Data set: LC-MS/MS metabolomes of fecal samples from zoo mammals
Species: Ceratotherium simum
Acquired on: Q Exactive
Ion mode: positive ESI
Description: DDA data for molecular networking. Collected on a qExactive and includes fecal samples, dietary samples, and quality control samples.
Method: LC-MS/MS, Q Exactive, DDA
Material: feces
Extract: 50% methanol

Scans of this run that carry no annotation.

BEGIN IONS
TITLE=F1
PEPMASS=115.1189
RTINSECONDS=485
56.050 13
58.065 100
87.092 65
END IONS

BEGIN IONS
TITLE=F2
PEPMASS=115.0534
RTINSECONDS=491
56.050 13
58.065 100
87.092 68
END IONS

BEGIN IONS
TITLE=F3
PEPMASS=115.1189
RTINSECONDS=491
56.050 14
58.065 100
87.092 67
END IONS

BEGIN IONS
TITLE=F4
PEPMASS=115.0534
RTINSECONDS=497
56.050 15
58.065 100
87.092 67
END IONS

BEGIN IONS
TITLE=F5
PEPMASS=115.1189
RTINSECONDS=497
56.050 13
58.065 100
87.092 71
END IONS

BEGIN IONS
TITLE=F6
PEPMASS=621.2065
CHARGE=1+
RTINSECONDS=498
140.053 3
204.009 3
453.297 100
567.634 3
END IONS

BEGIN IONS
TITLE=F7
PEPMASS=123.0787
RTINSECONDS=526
81.045 4
82.053 100
83.060 2
123.079 20
END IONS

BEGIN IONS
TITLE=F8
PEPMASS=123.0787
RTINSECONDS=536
82.053 100
123.079 10
END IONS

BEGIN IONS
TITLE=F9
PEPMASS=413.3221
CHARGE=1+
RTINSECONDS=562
371.163 16
372.165 15
402.039 2
413.324 100
END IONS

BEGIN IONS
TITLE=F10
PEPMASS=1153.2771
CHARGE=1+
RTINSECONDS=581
131.080 5
217.917 6
294.865 6
386.831 7
391.047 8
522.029 6
610.556 6
1153.279 100
END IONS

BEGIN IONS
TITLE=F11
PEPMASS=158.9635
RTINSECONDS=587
90.977 100
117.092 3
118.040 2
132.056 6
END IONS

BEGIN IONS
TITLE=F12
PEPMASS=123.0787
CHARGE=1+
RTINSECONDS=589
81.045 6
82.053 100
95.060 3
123.080 2
END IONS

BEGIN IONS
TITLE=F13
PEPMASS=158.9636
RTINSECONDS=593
66.034 3
90.977 100
117.092 3
118.040 9
132.056 3
END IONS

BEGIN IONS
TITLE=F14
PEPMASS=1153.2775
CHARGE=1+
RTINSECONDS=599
154.113 6
226.952 6
889.934 6
1153.279 100
END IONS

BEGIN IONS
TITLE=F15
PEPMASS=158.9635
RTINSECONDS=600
90.977 100
116.090 3
118.040 3
132.055 3
END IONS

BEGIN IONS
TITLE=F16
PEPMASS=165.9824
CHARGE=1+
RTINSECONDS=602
83.061 11
112.088 6
124.087 100
142.967 44
END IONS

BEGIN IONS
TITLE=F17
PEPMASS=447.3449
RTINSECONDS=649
90.977 99
106.951 90
107.967 56
158.964 100
174.938 45
175.954 15
226.951 7
242.925 17
243.942 4
339.156 4
END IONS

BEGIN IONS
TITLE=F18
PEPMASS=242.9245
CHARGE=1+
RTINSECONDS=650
57.070 4
71.086 5
90.977 2
106.951 42
142.159 2
161.082 35
179.093 16
200.094 3
202.109 100
220.119 22
END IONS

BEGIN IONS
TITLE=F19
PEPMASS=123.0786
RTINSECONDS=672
81.045 4
82.052 100
123.079 5
END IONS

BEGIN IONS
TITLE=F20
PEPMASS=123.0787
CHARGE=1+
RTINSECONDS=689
81.045 4
82.053 100
123.080 5
END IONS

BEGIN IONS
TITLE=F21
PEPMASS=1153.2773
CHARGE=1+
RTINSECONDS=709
90.977 34
158.964 32
204.155 6
226.951 63
242.925 12
362.926 7
430.912 10
649.685 6
882.167 7
1153.281 100
END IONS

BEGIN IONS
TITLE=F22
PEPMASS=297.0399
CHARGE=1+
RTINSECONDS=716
113.071 57
171.021 52
187.016 34
189.032 26
205.027 9
212.048 9
215.011 100
228.020 14
233.022 46
256.037 13
END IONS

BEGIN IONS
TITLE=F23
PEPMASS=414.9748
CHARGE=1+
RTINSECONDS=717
90.977 31
113.071 100
137.068 23
187.016 67
205.027 24
215.011 52
233.022 27
345.955 22
359.934 41
363.965 78
END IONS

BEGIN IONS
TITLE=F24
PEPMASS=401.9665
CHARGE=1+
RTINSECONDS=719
113.071 20
171.022 21
187.016 14
189.032 14
212.048 4
215.011 100
233.022 51
256.038 16
264.872 8
282.884 5
END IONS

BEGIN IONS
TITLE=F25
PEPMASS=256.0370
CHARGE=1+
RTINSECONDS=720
85.076 4
113.071 56
171.021 100
187.016 51
189.032 50
205.027 11
212.048 8
215.011 54
233.022 25
256.037 4
END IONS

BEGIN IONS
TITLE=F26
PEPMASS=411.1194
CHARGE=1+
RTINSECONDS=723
201.072 30
218.983 14
297.041 9
315.052 100
338.068 12
END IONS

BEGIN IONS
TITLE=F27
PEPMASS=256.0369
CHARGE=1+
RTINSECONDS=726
113.071 71
170.025 25
171.021 100
187.016 55
189.032 54
205.027 15
212.048 8
214.014 7
215.011 57
233.022 30
END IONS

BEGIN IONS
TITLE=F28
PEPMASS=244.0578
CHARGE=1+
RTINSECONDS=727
88.953 30
114.956 35
132.967 24
178.960 100
180.955 15
196.970 18
201.976 16
203.031 15
221.043 56
244.057 9
END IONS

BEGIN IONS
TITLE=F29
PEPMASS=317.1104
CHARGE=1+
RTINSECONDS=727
88.953 16
203.032 36
217.050 13
221.042 100
226.918 12
239.053 12
244.057 12
252.896 14
270.905 16
271.893 10
END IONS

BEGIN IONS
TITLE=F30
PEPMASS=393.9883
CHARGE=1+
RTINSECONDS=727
84.960 17
199.039 34
212.905 36
215.011 15
217.049 100
230.916 20
235.059 14
240.065 16
256.894 80
274.905 79
END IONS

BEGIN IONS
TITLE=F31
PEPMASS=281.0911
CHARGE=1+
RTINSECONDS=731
84.960 18
102.970 3
189.054 3
199.039 45
217.049 100
235.060 10
240.065 12
END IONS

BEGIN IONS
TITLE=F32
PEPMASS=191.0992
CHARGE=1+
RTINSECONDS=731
67.935 5
105.963 100
126.972 17
128.019 4
140.951 25
141.960 5
144.982 6
146.974 7
149.953 35
167.963 19
END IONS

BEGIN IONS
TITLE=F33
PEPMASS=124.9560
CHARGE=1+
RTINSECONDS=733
60.958 38
72.009 15
81.014 100
83.061 11
90.020 76
99.025 3
101.025 2
102.022 6
END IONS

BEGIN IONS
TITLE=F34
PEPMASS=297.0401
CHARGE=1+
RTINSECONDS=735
113.071 74
171.021 51
187.016 37
189.032 26
201.072 29
215.011 100
228.020 26
233.022 47
256.038 13
274.025 10
END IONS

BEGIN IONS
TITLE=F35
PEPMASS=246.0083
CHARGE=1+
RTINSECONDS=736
113.071 6
176.972 4
180.955 7
180.984 3
195.072 3
204.982 43
205.056 4
222.993 100
223.066 14
246.009 15
END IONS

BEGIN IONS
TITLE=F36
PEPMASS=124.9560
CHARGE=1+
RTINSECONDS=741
60.958 40
72.009 12
79.054 5
81.014 100
83.060 16
83.930 10
84.044 4
90.020 86
96.044 5
102.022 13
END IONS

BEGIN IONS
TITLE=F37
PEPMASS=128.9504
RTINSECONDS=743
77.001 5
85.007 52
86.006 100
88.076 7
94.012 11
95.012 19
97.015 7
108.023 4
109.022 4
111.968 57
END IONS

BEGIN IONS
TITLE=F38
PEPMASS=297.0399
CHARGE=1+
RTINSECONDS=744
113.071 62
171.021 53
187.016 35
189.032 27
201.072 25
205.027 9
215.011 100
228.020 16
233.022 50
256.037 11
END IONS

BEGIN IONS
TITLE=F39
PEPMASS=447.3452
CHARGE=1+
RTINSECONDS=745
67.888 7
103.995 6
115.087 9
278.861 8
304.952 65
307.937 10
321.954 100
347.971 11
349.950 15
445.660 7
END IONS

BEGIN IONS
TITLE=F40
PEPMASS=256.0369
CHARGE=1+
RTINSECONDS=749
113.071 73
171.021 100
173.001 5
187.016 63
189.032 57
205.027 17
212.048 8
215.011 55
233.022 33
256.037 4
END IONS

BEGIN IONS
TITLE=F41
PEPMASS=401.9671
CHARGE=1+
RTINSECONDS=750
113.071 25
171.021 21
187.016 14
189.032 16
215.011 100
233.022 61
256.038 16
264.872 8
282.883 3
304.952 11
END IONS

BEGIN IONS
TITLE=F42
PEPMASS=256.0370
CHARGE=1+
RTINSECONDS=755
85.076 4
113.071 61
171.021 100
187.016 55
189.032 49
205.027 11
212.048 6
215.011 54
233.022 25
256.038 3
END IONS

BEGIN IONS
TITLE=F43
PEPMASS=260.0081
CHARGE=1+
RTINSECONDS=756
113.071 100
114.079 22
115.979 4
149.012 5
170.985 5
173.000 6
177.007 6
188.024 18
191.012 7
196.932 4
END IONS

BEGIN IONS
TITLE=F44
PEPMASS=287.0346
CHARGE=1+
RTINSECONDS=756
113.071 2
204.982 44
222.993 100
246.009 11
END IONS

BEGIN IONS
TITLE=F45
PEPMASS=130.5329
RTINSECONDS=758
77.999 6
86.006 3
87.004 100
96.009 9
99.013 3
110.020 3
111.968 2
113.963 63
END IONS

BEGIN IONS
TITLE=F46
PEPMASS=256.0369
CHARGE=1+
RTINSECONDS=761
85.076 5
113.071 62
171.021 100
173.001 4
187.016 56
189.032 53
205.027 11
212.048 6
215.011 56
233.022 30
END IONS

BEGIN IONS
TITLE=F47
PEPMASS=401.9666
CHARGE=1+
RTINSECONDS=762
113.071 17
171.021 22
187.016 15
189.032 13
215.011 100
233.022 54
256.038 11
264.873 9
282.884 5
304.951 4
END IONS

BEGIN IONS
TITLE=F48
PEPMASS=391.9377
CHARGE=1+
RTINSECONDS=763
113.071 22
149.023 48
171.021 23
187.017 19
189.032 9
215.011 100
233.022 70
256.037 11
308.808 8
350.817 9
END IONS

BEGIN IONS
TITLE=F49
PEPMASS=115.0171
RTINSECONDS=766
56.050 13
58.065 100
71.029 3
87.092 66
END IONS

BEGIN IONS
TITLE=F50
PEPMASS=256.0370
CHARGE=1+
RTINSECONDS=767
85.076 4
113.071 61
171.021 100
187.016 57
189.032 52
205.027 13
212.048 6
215.011 57
233.022 28
256.037 3
END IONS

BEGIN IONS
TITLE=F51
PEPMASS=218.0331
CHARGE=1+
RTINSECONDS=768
128.951 27
131.001 28
146.961 13
149.012 76
153.937 15
167.023 17
176.972 100
177.007 50
194.982 33
195.072 21
END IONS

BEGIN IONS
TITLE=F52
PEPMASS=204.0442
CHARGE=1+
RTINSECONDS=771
111.968 6
113.964 6
121.958 23
133.008 6
139.982 20
145.008 36
151.018 9
163.018 100
181.029 47
186.034 4
END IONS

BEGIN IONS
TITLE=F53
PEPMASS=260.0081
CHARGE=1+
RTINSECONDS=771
113.071 100
114.079 21
149.012 9
155.975 7
173.000 6
177.007 11
187.017 7
188.024 17
191.012 10
208.014 5
END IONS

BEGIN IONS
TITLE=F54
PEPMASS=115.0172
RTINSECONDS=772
56.050 13
58.065 100
71.029 3
87.092 67
END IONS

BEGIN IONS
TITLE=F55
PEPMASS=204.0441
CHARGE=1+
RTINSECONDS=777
111.968 3
113.964 3
121.958 19
133.007 4
139.982 29
145.008 34
151.018 8
163.018 100
181.029 45
204.045 3
END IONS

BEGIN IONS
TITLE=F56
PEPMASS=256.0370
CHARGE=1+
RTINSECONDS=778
85.076 5
113.071 81
171.021 100
173.001 6
187.016 66
189.032 62
205.027 17
212.048 9
215.011 63
233.022 36
END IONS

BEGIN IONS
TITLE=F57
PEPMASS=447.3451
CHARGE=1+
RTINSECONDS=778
113.071 12
304.951 54
307.939 11
321.954 100
322.958 22
347.970 9
349.950 22
350.820 22
366.848 8
382.845 11
END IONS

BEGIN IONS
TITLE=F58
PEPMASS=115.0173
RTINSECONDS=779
56.050 13
58.065 100
71.029 3
87.092 67
END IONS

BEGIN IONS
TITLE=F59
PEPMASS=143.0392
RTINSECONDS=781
56.965 6
70.013 7
79.018 62
88.023 58
97.008 9
97.028 5
102.013 7
118.967 5
120.024 100
143.040 4
END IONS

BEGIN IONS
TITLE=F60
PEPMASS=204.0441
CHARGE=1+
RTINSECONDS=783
113.963 2
121.958 17
133.008 4
139.982 33
145.007 33
151.018 8
163.018 100
181.029 43
186.034 3
204.044 2
END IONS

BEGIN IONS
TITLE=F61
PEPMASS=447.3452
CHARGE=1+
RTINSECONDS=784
146.889 7
203.989 7
304.952 42
321.954 100
322.957 8
347.970 9
349.950 14
350.818 26
382.842 11
414.129 7
END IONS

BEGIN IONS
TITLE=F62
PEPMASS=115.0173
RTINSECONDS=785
56.050 13
58.065 100
87.092 64
END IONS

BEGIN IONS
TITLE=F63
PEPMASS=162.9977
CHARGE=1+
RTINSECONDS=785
80.945 10
100.024 8
105.033 29
116.966 18
121.958 55
138.986 4
139.982 100
140.030 9
145.008 11
151.018 5
END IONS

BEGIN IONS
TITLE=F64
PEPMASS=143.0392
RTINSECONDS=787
56.965 6
70.013 6
78.997 4
79.018 54
88.023 53
97.008 10
97.028 4
102.013 6
118.968 3
120.024 100
END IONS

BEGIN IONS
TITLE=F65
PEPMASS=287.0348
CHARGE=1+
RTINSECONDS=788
164.984 6
204.982 48
222.898 4
222.993 100
244.950 6
246.008 10
END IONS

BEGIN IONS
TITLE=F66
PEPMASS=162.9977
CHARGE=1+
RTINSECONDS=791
80.945 9
97.008 4
100.024 5
105.033 24
116.966 18
121.958 47
139.982 100
140.030 6
145.008 10
151.018 5
END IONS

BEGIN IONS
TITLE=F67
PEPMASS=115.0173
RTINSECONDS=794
56.050 13
58.065 100
71.029 3
87.092 69
END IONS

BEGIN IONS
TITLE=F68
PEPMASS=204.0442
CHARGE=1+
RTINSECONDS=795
121.958 13
133.008 5
139.982 35
145.008 34
151.018 8
162.031 3
163.018 100
181.029 42
186.034 3
204.045 2
END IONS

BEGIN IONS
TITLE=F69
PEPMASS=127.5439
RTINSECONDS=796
56.965 13
74.975 2
75.010 14
84.015 100
93.020 94
107.031 2
END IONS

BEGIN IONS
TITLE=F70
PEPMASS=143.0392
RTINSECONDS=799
56.965 3
70.013 4
78.997 5
79.018 31
88.023 30
97.008 10
102.013 7
118.968 2
120.024 100
143.040 4
END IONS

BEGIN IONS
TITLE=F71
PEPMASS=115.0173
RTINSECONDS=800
56.050 12
58.065 100
71.029 3
87.092 65
END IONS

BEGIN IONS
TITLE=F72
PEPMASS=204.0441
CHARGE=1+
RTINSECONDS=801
121.958 14
133.007 5
139.982 36
145.007 34
151.018 8
162.031 2
163.018 100
181.029 47
186.034 2
204.045 2
END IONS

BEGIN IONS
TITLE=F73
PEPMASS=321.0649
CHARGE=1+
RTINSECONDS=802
149.013 6
199.008 21
211.008 10
224.927 10
228.021 5
228.968 32
229.019 100
246.979 41
256.842 8
274.851 21
END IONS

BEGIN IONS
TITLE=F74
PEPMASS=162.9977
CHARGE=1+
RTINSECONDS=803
80.945 9
97.008 5
100.024 5
105.033 24
116.966 21
121.958 44
133.007 4
139.982 100
145.007 11
151.018 7
END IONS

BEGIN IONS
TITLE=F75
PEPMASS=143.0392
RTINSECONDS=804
56.965 2
60.987 3
70.013 3
78.997 4
79.018 21
88.023 18
97.008 10
102.013 6
120.024 100
143.040 3
END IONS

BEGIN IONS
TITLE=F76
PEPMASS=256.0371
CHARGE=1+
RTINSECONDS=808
113.071 98
135.023 13
171.021 100
173.910 19
187.016 72
189.032 56
205.027 25
214.990 20
215.011 59
233.022 37
END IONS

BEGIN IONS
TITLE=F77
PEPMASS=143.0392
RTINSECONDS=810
60.987 2
78.997 4
79.018 12
88.023 13
97.008 9
102.013 6
120.024 100
143.040 3
END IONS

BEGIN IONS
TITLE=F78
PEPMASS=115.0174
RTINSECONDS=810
56.050 13
58.065 100
71.029 4
87.092 63
END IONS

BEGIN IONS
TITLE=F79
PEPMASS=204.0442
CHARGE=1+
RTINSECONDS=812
97.008 2
121.958 9
133.007 5
139.982 25
145.008 32
151.018 8
162.031 2
163.018 100
181.029 45
186.034 2
END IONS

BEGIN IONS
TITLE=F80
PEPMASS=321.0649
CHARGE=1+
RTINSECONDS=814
149.012 11
199.008 16
211.007 13
224.928 4
228.969 41
229.018 100
246.979 49
250.944 3
274.852 10
280.954 3
END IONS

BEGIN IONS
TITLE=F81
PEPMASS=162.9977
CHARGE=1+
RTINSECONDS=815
80.931 4
80.945 9
97.008 7
100.024 5
105.033 29
116.966 19
121.958 51
139.982 100
145.008 16
151.018 8
END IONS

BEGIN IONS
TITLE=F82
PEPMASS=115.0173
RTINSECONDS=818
56.050 14
58.065 100
71.029 5
87.092 66
END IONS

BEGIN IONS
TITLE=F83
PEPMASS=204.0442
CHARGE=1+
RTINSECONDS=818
121.958 8
133.008 4
139.982 22
145.007 32
151.018 10
162.031 3
163.018 100
181.029 46
END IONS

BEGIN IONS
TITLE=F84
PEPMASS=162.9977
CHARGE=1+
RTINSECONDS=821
80.945 8
97.008 8
105.033 39
116.966 18
121.958 58
133.008 6
138.986 5
139.982 100
145.007 25
151.018 13
END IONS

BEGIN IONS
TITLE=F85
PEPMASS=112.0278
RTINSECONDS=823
56.965 29
70.942 20
75.010 16
84.015 100
88.004 14
88.023 11
89.002 11
93.020 94
97.010 12
98.007 14
END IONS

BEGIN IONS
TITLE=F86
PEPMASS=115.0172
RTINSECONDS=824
56.050 15
58.065 100
71.029 3
87.092 70
END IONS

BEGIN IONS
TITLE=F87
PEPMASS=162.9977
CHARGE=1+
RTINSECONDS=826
80.945 8
97.008 12
105.033 44
116.966 19
121.958 62
133.008 9
137.039 5
139.982 100
145.007 30
151.018 11
END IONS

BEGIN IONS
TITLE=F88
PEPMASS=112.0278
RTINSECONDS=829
56.965 25
70.942 11
75.010 17
84.015 100
88.004 6
88.023 5
90.015 6
93.020 83
97.009 8
98.007 5
END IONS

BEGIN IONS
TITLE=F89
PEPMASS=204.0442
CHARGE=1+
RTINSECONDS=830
97.007 2
121.958 5
133.007 4
139.982 11
145.008 34
151.018 8
162.031 3
163.018 100
181.029 47
186.033 2
END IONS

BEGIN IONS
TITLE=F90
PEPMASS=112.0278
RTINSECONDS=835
56.965 21
70.942 9
70.958 3
75.010 13
84.015 100
88.023 5
90.015 7
93.020 91
97.010 4
98.007 3
END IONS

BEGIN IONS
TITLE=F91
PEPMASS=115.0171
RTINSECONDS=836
56.050 12
58.065 100
72.937 4
87.092 69
END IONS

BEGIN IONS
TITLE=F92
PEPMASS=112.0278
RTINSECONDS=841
56.965 18
57.034 2
70.942 5
70.958 2
75.010 14
84.015 100
89.002 2
90.015 5
93.020 76
99.020 3
END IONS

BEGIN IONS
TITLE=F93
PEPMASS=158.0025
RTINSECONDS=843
56.965 13
74.938 7
97.008 25
106.992 48
111.968 7
115.964 30
125.002 100
128.951 11
133.974 7
135.023 41
END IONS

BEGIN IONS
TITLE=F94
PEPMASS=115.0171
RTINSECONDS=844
56.050 13
58.065 100
72.937 6
87.092 66
END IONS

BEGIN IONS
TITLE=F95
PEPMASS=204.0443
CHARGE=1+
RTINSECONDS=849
81.000 5
124.112 2
125.003 2
133.008 3
145.007 33
151.018 9
162.031 3
163.018 100
181.029 52
END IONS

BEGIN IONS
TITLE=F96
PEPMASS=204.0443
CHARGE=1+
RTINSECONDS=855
81.000 6
124.112 4
133.008 5
145.008 32
151.018 10
158.981 6
162.031 3
163.018 100
181.029 52
END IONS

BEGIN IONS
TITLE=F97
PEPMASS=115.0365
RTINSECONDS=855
56.050 12
58.065 100
72.937 5
87.092 68
END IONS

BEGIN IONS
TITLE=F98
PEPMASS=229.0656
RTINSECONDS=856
142.982 11
154.982 56
155.029 12
164.985 13
172.992 25
180.997 21
199.008 100
205.988 16
209.060 72
211.008 33
END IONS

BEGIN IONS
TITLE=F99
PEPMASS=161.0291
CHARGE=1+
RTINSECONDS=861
72.937 14
90.948 6
103.024 7
113.964 50
131.974 18
133.035 75
133.065 5
141.958 7
151.045 27
161.029 100
END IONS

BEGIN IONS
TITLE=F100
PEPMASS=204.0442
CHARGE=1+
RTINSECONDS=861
81.000 11
124.112 5
145.008 33
151.018 8
158.981 11
159.982 6
162.031 5
163.018 100
181.029 45
184.948 4
END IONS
